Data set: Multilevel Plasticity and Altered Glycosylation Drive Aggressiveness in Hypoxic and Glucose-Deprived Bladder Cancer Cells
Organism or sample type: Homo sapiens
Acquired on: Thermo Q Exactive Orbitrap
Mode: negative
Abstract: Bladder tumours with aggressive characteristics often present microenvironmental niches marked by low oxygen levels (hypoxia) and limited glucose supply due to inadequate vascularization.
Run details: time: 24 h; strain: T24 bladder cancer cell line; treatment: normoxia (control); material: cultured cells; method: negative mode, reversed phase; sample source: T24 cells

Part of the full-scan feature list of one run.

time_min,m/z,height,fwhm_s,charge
0.88,561.970,3.9e5,4,-
0.88,545.997,3.8e5,7,-
0.88,305.936,3.7e5,7,-
0.88,365.051,3.7e5,4,-
0.88,145.014,3.6e5,5,-
0.88,185.994,3.2e5,5,-
0.88,160.061,2.8e5,7,-
0.88,395.974,2.7e5,7,-
0.88,540.967,2.3e5,7,-
0.88,180.066,2.1e5,10,-
0.88,585.975,2.1e5,5,-
0.90,195.803,6.7e5,11,-
0.90,187.042,5.1e5,5,-
0.90,197.779,4.3e5,10,-
0.90,218.067,4.1e5,5,-
0.90,292.859,3.8e5,13,-
0.90,195.783,3.8e5,11,-
0.90,214.892,3.7e5,13,-
0.90,256.877,2.7e5,13,-
0.90,261.806,2.3e5,15,-
0.90,158.920,2.2e5,22,-
0.90,289.034,2.1e5,15,-
0.90,220.798,1.2e5,15,-
0.92,352.862,6.9e5,11,-
0.92,144.869,6.9e5,20,-
0.92,146.866,6.7e5,21,-
0.92,148.980,6.0e5,10,-
0.92,259.023,5.8e5,16,-
0.92,200.922,5.5e5,9,-
0.92,330.880,5.0e5,10,-
0.92,126.997,4.9e5,5,-
0.92,208.867,4.6e5,15,-
0.92,410.822,3.9e5,11,-
0.92,162.957,3.4e5,8,-
0.92,394.847,3.4e5,13,-
0.92,166.969,3.3e5,11,-
0.92,148.863,2.5e5,20,-
0.92,224.957,2.3e5,9,-
0.92,252.906,2.3e5,13,-
0.92,182.947,2.1e5,8,-
0.92,344.799,1.9e5,10,-
0.92,280.802,1.9e5,15,-
0.92,145.050,1.5e5,11,-
0.95,198.925,5.6e5,10,-
0.95,268.871,3.8e5,10,-
0.95,98.973,3.6e5,16,-
0.95,412.884,3.3e5,6,-
0.95,342.803,3.1e5,11,-
0.95,162.893,3.0e5,19,-
0.95,434.866,2.8e5,8,-
0.95,286.840,2.7e5,10,-
0.95,130.087,2.7e5,11,-
0.95,260.926,2.6e5,9,-
0.95,221.846,1.9e5,10,-
0.95,283.846,1.8e5,6,-
0.95,130.924,1.7e5,11,-
0.95,192.881,1.6e5,19,-
0.95,266.826,1.6e5,13,-
0.95,282.799,1.6e5,13,-
0.95,388.830,1.4e5,8,-
0.97,87.008,6.9e5,13,-
0.97,208.983,6.5e5,10,-
0.97,404.045,5.2e5,4,-
0.97,232.894,4.7e5,10,-
0.97,336.879,4.0e5,8,-
0.97,142.974,3.9e5,15,-
0.97,208.974,3.3e5,8,-
0.97,274.879,3.0e5,11,-
0.97,330.871,2.6e5,6,-
0.97,404.803,2.1e5,8,-
0.97,168.990,2.0e5,12,-
0.97,306.826,2.0e5,15,-
0.97,198.908,1.6e5,6,-
0.97,221.903,1.5e5,23,-
0.97,587.032,1.4e5,8,-
0.97,400.762,1.4e5,13,-
0.97,426.025,1.3e5,6,-
0.97,330.920,1.2e5,8,-
0.97,276.875,1.1e5,8,-
0.99,98.955,4.6e5,10,-
0.99,194.937,4.6e5,9,-
0.99,89.001,4.0e5,9,-
0.99,216.910,3.2e5,9,-
0.99,156.915,3.1e5,13,-
0.99,314.897,3.0e5,8,-
0.99,116.071,2.8e5,14,-
0.99,312.951,2.7e5,15,-
0.99,352.853,2.2e5,9,-
0.99,203.014,2.1e5,8,-
0.99,284.834,1.9e5,11,-
0.99,264.829,1.8e5,14,-
0.99,326.830,1.7e5,13,-
0.99,302.784,1.3e5,13,-
0.99,164.828,1.3e5,9,-
0.99,296.860,1.3e5,6,-
0.99,280.027,1.3e5,6,-
0.99,340.758,1.1e5,11,-
1.01,160.835,4.3e5,13,-
1.01,186.856,3.0e5,21,-
1.01,210.959,2.4e5,10,-
